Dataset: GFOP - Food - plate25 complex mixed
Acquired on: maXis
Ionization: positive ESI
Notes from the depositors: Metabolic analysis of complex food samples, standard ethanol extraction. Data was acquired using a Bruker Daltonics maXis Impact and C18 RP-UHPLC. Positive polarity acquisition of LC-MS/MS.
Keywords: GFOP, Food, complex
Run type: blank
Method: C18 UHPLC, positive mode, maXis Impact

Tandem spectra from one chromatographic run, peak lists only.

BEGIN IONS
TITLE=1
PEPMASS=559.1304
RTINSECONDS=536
559.131 100
357.069 11
299.061 6
225.062 5
301.057 5
300.061 5
224.062 5
223.063 5
356.069 4
358.070 4
287.007 3
226.040 3
355.067 3
285.012 3
207.032 2
END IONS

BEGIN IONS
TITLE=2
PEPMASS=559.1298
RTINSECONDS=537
559.131 100
225.062 9
357.065 9
301.056 8
287.007 7
227.038 6
300.060 5
358.068 5
224.064 5
223.064 5
355.069 4
286.013 4
209.028 4
299.048 4
226.049 3
285.014 3
266.998 2
END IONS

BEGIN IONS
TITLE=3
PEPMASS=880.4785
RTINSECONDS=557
305.980 100
880.477 47
306.981 18
303.984 9
876.570 5
307.979 5
575.509 5
286.990 4
289.983 3
576.512 3
502.331 3
878.472 3
END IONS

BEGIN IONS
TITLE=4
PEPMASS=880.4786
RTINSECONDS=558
305.978 100
880.479 55
306.983 19
307.980 9
575.503 8
303.988 7
577.511 7
780.548 6
306.021 4
184.074 4
146.983 3
286.987 3
576.504 3
611.459 3
878.486 3
781.552 3
END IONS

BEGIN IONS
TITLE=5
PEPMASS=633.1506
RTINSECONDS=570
633.150 100
357.066 14
223.064 7
301.060 5
299.061 5
358.065 5
225.058 5
356.070 5
355.070 4
373.097 3
361.027 3
224.063 3
300.062 3
285.009 3
287.008 2
283.052 2
286.012 2
359.069 2
360.029 2
371.100 1
302.063 1
167.054 1
267.000 1
359.030 1
343.016 1
281.053 1
226.045 1
227.039 1
END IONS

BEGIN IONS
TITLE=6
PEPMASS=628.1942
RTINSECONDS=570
355.069 100
299.062 47
223.063 42
285.009 34
356.068 34
359.029 22
357.067 22
371.099 22
225.042 19
281.051 14
300.061 14
224.064 11
429.087 9
297.081 9
286.009 9
373.084 7
266.997 7
149.044 6
372.101 6
341.018 6
167.054 6
301.058 6
361.025 5
287.007 5
358.067 5
360.028 5
226.045 5
298.082 4
END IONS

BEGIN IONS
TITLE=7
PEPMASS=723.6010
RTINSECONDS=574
723.601 100
END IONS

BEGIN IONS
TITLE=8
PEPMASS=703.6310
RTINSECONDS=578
703.631 100
384.327 22
184.072 18
385.332 11
401.353 9
603.536 9
604.546 5
665.589 4
355.294 4
402.360 4
602.532 3
386.343 3
682.602 3
END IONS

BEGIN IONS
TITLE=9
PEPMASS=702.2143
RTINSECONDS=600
355.068 100
223.063 58
359.027 45
299.060 44
356.070 33
285.008 30
371.101 26
429.090 21
225.043 18
357.070 16
360.029 16
341.016 13
300.062 13
297.082 12
281.051 11
373.089 9
430.086 9
301.057 8
184.070 7
224.059 7
342.016 7
149.045 7
603.537 6
361.021 6
372.104 6
167.054 6
445.112 6
601.511 5
END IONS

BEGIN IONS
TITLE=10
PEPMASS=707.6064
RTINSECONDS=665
707.607 100
705.591 15
203.050 4
705.509 3
END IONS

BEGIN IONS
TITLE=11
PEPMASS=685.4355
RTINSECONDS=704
685.435 100
683.437 1
END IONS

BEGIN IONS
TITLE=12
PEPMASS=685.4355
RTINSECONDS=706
685.436 100
END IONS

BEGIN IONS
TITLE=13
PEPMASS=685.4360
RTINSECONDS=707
685.436 100
END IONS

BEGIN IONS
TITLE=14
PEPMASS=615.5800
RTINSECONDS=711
615.580 100
615.474 2
END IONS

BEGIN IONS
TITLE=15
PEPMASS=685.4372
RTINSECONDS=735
685.437 100
685.522 4
END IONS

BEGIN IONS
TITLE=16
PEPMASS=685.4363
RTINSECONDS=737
685.437 100
683.643 4
END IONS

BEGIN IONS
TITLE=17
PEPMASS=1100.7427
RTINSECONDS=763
1100.744 100
283.263 12
1098.761 4
END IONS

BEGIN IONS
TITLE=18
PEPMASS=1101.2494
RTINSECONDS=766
1101.249 100
283.262 12
1099.238 4
1098.777 3
END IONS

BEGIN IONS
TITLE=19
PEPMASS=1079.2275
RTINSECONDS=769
1079.237 100
283.263 6
END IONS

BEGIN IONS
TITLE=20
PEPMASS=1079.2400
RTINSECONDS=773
1079.237 100
283.264 11
284.269 4
1077.215 3
END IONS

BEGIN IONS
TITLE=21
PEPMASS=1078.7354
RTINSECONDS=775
1078.736 100
283.258 5
END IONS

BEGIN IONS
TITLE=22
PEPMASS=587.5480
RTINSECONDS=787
587.548 100
587.421 2
END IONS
